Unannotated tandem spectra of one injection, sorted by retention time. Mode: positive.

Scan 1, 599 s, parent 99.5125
98.0076  21, 97.0279  52, 97.0097  96, 96.0110  9, 91.0074  7, 89.0010  13, 88.0225  100, 88.0036  38, 87.0034  12, 84.9793  8, 82.0186  8, 79.0183  20, 78.9994  13

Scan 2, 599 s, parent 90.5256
89.0017  9, 88.9861  4, 88.9389  2, 88.0935  4, 88.0673  7, 88.0229  100, 83.9944  7, 83.0388  9, 79.0169  51, 77.0583  8

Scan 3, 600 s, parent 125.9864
125.9846  72, 115.1026  34, 115.0290  100, 114.0216  75, 109.0296  76, 107.9504  83, 107.0912  10, 100.9444  100, 93.9599  90, 90.9443  72, 89.9617  62, 89.9392  87, 88.9520  52

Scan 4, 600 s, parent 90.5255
89.0025  12, 88.0241  100, 87.0042  11, 85.0745  7, 79.0175  47

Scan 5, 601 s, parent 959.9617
959.9648  100, 943.4194  16, 942.0704  17, 900.7258  14, 856.0052  18, 848.5535  23, 842.2820  23, 827.1424  22, 808.5862  26, 742.7867  30, 715.5981  24, 714.6146  26, 674.7971  11, 643.7043  12, 634.2320  20, 552.6646  21, 546.2573  24, 454.1648  20, 256.8927  15, 250.8902  20, 224.1808  14, 205.0061  18

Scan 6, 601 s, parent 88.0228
88.0243  95, 86.0039  86, 79.0164  100, 77.9946  97, 77.0006  86, 74.9370  88

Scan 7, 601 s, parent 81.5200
79.0185  100

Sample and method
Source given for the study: Homo sapiens
Instrument: maXis
Preparation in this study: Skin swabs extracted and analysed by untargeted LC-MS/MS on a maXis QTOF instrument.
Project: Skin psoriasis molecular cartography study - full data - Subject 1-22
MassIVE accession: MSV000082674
